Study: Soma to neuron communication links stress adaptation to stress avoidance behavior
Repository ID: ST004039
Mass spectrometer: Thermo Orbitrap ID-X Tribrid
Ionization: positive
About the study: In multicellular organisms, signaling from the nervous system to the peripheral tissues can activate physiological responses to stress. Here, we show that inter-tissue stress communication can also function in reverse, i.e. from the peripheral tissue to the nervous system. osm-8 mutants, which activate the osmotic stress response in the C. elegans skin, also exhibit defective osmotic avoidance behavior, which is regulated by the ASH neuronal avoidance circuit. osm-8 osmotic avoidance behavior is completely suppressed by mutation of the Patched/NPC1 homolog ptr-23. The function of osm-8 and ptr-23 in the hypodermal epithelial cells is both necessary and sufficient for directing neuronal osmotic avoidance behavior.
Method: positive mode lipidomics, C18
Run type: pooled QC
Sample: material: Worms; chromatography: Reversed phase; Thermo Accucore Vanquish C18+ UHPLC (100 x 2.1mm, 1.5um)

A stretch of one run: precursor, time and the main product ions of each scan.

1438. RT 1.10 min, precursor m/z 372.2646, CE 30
strong (>30%): 54.338 83.512 88.112 317.460 372.266

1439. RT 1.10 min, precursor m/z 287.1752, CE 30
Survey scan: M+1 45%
strong (>30%): 287.175
medium (5-30%): 89.826 101.032 225.601 231.502

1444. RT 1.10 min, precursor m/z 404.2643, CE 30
strong (>30%): 116.111 137.133 203.962 331.132

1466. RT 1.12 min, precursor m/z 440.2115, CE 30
strong (>30%): 440.210
medium (5-30%): 103.252 123.764 135.585 142.729 149.380 155.223

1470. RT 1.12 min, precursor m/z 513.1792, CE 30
strong (>30%): 100.112 119.086 124.991 185.011 233.049 259.063 281.844 453.159 471.171 513.174

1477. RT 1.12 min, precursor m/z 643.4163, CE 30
strong (>30%): 216.124 298.201 499.300 643.423
medium (5-30%): 123.116 184.074 228.196

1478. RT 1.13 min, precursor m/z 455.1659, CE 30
strong (>30%): 455.163
medium (5-30%): 69.576 92.382 92.715 128.978 136.735 245.313 430.385

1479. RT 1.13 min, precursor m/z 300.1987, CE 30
strong (>30%): 76.803 104.617 114.544 123.788 218.252 279.216 282.115

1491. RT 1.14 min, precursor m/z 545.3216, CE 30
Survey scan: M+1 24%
strong (>30%): 131.118
weak (<5%): 119.086 130.159

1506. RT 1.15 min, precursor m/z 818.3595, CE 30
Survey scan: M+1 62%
strong (>30%): 113.059
medium (5-30%): 173.095 184.073
weak (<5%): 102.938 119.085 168.835 623.557

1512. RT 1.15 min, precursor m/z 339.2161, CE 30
strong (>30%): 202.106 216.123
medium (5-30%): 59.930 286.747

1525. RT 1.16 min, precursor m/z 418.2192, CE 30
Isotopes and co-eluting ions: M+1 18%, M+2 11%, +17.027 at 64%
strong (>30%): 119.085 120.089 121.092
weak (<5%): 122.096 136.084

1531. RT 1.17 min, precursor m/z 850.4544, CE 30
strong (>30%): 437.193
weak (<5%): 119.085

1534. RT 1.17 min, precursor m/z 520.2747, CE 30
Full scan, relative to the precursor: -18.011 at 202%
strong (>30%): 106.086 113.060
medium (5-30%): 83.780 90.490 108.812 241.128

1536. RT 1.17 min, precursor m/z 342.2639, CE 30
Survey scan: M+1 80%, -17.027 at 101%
strong (>30%): 342.263
medium (5-30%): 77.479 82.161 91.655 99.081 103.952

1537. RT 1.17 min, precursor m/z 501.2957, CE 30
strong (>30%): 88.112
medium (5-30%): 87.092

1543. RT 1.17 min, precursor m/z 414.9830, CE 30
strong (>30%): 119.085
weak (<5%): 135.080

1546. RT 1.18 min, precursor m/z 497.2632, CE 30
strong (>30%): 83.060
medium (5-30%): 70.061 112.136 146.153 229.055 326.349 363.128

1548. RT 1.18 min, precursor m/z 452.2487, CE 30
strong (>30%): 50.352 60.194 145.852 187.142 239.407 283.114

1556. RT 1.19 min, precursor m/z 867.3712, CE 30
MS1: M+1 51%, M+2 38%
strong (>30%): 453.168
medium (5-30%): 184.074 437.193
weak (<5%): 109.048 236.815

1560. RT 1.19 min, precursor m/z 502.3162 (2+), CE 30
strong (>30%): 113.059 504.349 504.853
medium (5-30%): 119.086 123.117 140.143 334.729 353.752 454.309 505.354

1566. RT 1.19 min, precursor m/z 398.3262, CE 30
strong (>30%): 119.085 120.089
weak (<5%): 66.070 69.034 88.112 102.091 111.044 123.117 135.081

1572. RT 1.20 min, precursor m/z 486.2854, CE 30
strong (>30%): 72.081
medium (5-30%): 221.858 225.113 227.118

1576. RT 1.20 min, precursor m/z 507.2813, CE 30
strong (>30%): 123.117 236.103 237.106 293.161 294.164
medium (5-30%): 124.120 244.294 244.858 438.670

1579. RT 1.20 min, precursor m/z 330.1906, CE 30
strong (>30%): 50.252 53.611 58.408 108.538 110.895 123.182 152.566 153.128 205.309 224.311

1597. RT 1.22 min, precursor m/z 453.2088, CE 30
strong (>30%): 50.352 59.119 62.684 96.165 283.115 290.907 325.601

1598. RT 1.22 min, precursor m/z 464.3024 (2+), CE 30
strong (>30%): 102.091 123.117 216.123 250.128 313.205 356.742 413.757 464.308 629.399 631.838

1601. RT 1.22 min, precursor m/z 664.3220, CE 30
strong (>30%): 81.070 170.056 184.073
medium (5-30%): 77.282

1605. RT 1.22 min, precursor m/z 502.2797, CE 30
strong (>30%): 88.112

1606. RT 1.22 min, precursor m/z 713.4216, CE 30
strong (>30%): 216.123 298.201 713.425
medium (5-30%): 84.081 123.117 184.074 348.254 437.189 499.300 530.044

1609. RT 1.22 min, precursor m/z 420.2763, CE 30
strong (>30%): 109.063 113.886 123.117 159.160 236.104 312.712 348.861 389.342

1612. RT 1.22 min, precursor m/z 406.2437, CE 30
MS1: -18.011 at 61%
strong (>30%): 68.980 102.092 116.112 196.998 306.172

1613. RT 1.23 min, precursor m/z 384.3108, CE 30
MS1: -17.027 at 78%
strong (>30%): 60.817 88.112 102.555 384.315
medium (5-30%): 50.722

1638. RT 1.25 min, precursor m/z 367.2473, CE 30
strong (>30%): 64.989 83.049 153.128 199.134 203.063 245.851 251.123 328.677

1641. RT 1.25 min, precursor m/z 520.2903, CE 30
strong (>30%): 106.086 438.197
medium (5-30%): 88.075 435.913

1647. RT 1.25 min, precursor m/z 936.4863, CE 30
strong (>30%): 184.073
medium (5-30%): 167.177 221.213 237.771 343.381 437.194

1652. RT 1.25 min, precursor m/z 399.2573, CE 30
strong (>30%): 119.085 120.089
medium (5-30%): 62.733 100.480 323.741

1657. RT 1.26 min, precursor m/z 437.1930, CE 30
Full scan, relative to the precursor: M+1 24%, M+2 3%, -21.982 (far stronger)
strong (>30%): 437.193
weak (<5%): 303.121

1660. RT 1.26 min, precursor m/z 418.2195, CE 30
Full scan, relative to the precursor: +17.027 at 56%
strong (>30%): 119.085 120.089 121.092
medium (5-30%): 122.095 136.084
weak (<5%): 97.064

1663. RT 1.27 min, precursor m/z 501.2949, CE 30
strong (>30%): 88.112
medium (5-30%): 87.091
weak (<5%): 119.085

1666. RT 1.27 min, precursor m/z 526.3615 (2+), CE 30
strong (>30%): 526.360 868.552
medium (5-30%): 123.117 202.108 284.186 334.728 375.767 385.269 485.285 869.555

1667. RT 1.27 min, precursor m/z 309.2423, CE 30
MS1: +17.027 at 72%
strong (>30%): 75.999 113.096 152.892

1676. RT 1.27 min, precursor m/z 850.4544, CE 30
strong (>30%): 437.193
medium (5-30%): 184.073

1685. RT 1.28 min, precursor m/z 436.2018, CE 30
strong (>30%): 136.897 161.194 169.087 173.017 303.122 390.190

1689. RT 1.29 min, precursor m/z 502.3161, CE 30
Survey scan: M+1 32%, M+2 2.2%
strong (>30%): 88.112
weak (<5%): 119.085

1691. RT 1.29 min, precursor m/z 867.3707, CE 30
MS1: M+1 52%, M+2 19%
strong (>30%): 184.073 453.168
medium (5-30%): 141.157 291.008 437.194 594.671

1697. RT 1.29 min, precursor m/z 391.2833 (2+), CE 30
strong (>30%): 102.091 149.023
medium (5-30%): 91.816 97.065 116.108 123.117 129.070 167.034 333.564 585.378

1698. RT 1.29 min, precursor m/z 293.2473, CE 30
strong (>30%): 139.112 149.133 293.250

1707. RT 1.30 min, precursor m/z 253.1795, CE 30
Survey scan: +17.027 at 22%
strong (>30%): 95.085 155.107 168.934 253.183

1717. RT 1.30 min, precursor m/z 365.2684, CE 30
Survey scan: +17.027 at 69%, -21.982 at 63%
strong (>30%): 94.554 127.681 149.630 192.259 197.034

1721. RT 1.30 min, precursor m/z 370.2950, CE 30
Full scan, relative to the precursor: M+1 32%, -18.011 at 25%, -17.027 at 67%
strong (>30%): 60.081 85.028 88.112 99.044 146.165 370.297

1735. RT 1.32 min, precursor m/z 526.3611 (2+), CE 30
strong (>30%): 123.116 869.557 870.554
medium (5-30%): 202.107 284.185 335.230 376.268 385.269 527.865 868.557

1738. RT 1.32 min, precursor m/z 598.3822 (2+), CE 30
strong (>30%): 598.383
medium (5-30%): 184.170 202.108 406.746 447.789 448.289 548.335 729.420 1012.601 1013.594

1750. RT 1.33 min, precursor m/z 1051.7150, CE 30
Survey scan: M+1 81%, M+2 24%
strong (>30%): 1051.716
medium (5-30%): 184.169 385.267 467.348 668.450 750.535 868.550
weak (<5%): 116.858 166.159 838.282

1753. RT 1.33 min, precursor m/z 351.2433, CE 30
strong (>30%): 102.091 111.081 121.101 123.080 123.117 193.138 202.107 302.196 334.727
medium (5-30%): 239.140

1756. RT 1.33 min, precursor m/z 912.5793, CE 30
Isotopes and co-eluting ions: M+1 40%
strong (>30%): 184.073 912.586
medium (5-30%): 184.169 248.178

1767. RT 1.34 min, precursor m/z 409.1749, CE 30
strong (>30%): 409.174
medium (5-30%): 88.112 109.101 403.991

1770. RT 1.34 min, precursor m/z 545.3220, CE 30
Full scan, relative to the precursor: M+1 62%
strong (>30%): 131.118
medium (5-30%): 88.112 119.086 356.702 545.327

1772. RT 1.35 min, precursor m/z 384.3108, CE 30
strong (>30%): 88.112 102.091 102.128 119.085 384.315
medium (5-30%): 60.081 103.938 121.102 273.911 279.754

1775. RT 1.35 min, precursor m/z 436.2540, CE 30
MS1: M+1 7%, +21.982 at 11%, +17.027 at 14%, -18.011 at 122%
strong (>30%): 97.065 299.291 303.120 433.143

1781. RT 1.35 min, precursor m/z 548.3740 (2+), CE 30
strong (>30%): 548.375 912.578
medium (5-30%): 273.561 284.188 356.741 397.781 398.282 498.335 498.832 718.590

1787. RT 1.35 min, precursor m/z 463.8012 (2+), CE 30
strong (>30%): 97.064 101.061 113.060 113.495 119.086 120.089 135.080 216.123 410.254 463.802

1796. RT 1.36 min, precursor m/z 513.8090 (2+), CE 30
strong (>30%): 123.117 216.123 406.748 513.810
medium (5-30%): 202.108 334.728 346.151 360.166 407.253 729.416

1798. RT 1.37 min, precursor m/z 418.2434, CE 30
strong (>30%): 51.022 74.096 88.112 97.065 119.085 120.089

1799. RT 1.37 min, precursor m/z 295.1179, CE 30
strong (>30%): 109.101 295.115
medium (5-30%): 155.106 187.902 199.220 277.215

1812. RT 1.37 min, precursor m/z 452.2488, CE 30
strong (>30%): 58.722 62.507 89.060 144.391

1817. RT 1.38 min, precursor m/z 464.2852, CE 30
strong (>30%): 88.112 97.065 99.044 216.122 356.740 412.297 414.257

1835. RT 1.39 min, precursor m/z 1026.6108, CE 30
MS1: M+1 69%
strong (>30%): 184.170 216.123 1026.613
medium (5-30%): 123.117 166.158 298.202 360.166 385.271 668.452 926.518

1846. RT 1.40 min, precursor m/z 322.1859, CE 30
strong (>30%): 83.050 119.852 139.996 159.082

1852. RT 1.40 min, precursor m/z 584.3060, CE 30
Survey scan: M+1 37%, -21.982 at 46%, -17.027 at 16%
strong (>30%): 92.085 97.804 113.585 145.678 152.727 212.423 245.472 411.747

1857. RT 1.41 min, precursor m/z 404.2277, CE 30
strong (>30%): 60.081 68.909 88.112 97.065 99.044 137.888 218.928 270.785 331.130

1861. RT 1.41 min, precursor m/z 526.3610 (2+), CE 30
strong (>30%): 526.361
medium (5-30%): 123.117 184.169 334.727 375.767 376.269 476.318 585.376 868.553 869.554

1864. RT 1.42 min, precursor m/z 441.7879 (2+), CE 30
strong (>30%): 102.091 123.117 216.123 334.728 441.788 585.374 699.406
medium (5-30%): 202.107 335.230 485.286

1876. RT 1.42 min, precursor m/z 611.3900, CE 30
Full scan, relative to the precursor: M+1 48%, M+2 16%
strong (>30%): 529.307 611.390
medium (5-30%): 151.891 167.203 214.000 246.136

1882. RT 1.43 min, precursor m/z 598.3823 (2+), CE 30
strong (>30%): 598.380
medium (5-30%): 165.941 184.170 406.751 447.789 548.332 548.841 563.461 773.679 1012.586

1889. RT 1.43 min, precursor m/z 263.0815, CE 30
strong (>30%): 104.992 123.081 263.085
medium (5-30%): 60.976

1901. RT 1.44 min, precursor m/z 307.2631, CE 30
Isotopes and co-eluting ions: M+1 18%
strong (>30%): 149.132 219.139 289.217 307.265
medium (5-30%): 176.032

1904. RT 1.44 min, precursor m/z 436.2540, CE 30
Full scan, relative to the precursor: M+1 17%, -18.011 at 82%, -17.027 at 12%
strong (>30%): 99.044 113.059 231.847 295.822

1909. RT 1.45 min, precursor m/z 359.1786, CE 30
strong (>30%): 85.028 205.079 359.179
medium (5-30%): 60.081 165.047

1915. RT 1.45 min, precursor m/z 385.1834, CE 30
strong (>30%): 53.897 88.112 102.091 123.117 172.803 295.139

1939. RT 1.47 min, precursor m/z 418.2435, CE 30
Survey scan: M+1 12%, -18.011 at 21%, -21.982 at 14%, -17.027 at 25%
strong (>30%): 88.112 119.085 120.090 169.086

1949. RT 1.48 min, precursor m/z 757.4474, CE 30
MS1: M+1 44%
strong (>30%): 159.065 184.073 216.123 298.203 342.228 757.450
medium (5-30%): 285.181 499.299 556.333 574.338

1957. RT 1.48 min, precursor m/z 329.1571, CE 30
strong (>30%): 50.001 67.030 117.996 209.097

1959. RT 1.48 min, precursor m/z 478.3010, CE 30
strong (>30%): 119.085
medium (5-30%): 66.106 75.620 99.044 190.442

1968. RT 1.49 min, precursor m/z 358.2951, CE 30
strong (>30%): 85.028 88.112 102.128 123.117 144.102 165.049 358.299

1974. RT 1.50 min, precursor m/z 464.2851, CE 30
strong (>30%): 146.118 241.205 356.741 413.202 433.132

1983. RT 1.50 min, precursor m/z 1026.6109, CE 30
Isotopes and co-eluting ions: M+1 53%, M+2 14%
strong (>30%): 184.170 1026.613
medium (5-30%): 123.116 166.159 216.124 385.271 499.303 529.314 643.348 926.528

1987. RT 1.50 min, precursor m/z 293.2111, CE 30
strong (>30%): 59.057 80.091 123.081 272.274 293.213

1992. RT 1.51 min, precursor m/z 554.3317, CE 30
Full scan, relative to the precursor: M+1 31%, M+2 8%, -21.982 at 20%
strong (>30%): 88.112
medium (5-30%): 83.803 98.836 103.399 412.298
weak (<5%): 361.918

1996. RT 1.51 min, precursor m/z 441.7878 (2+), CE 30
strong (>30%): 102.091 123.117 216.123 334.728 441.788 699.405
medium (5-30%): 202.107 335.229 485.285 585.375

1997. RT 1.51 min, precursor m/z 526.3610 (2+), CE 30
strong (>30%): 526.361
medium (5-30%): 123.117 184.170 202.107 334.728 375.767 376.269 476.316 868.553 869.555

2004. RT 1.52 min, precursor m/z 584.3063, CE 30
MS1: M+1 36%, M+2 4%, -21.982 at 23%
strong (>30%): 123.117 225.112 373.123 455.301 456.531 486.228

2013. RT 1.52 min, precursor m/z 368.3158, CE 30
strong (>30%): 86.060 255.984 264.231 368.320

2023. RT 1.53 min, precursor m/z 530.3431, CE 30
strong (>30%): 88.112 95.084 125.986 129.005 365.840 380.947 509.891

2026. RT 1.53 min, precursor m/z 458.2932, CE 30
strong (>30%): 88.112 119.085 123.117 244.173 458.290

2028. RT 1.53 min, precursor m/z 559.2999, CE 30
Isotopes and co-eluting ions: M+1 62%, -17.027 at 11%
strong (>30%): 128.070
medium (5-30%): 119.085 308.329 474.349

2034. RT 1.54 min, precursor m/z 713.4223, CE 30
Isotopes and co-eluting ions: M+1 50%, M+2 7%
strong (>30%): 216.123 298.201 713.421
medium (5-30%): 123.117 159.065 184.073 242.139 285.180 499.301
weak (<5%): 84.081

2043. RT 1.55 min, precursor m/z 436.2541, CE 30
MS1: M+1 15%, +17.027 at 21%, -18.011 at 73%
strong (>30%): 97.065 113.059 119.085 120.089 157.086

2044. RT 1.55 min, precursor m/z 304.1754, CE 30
strong (>30%): 169.086 198.152 212.237 261.014 268.266 286.276

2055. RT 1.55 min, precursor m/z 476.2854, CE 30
strong (>30%): 52.903 88.112 119.085
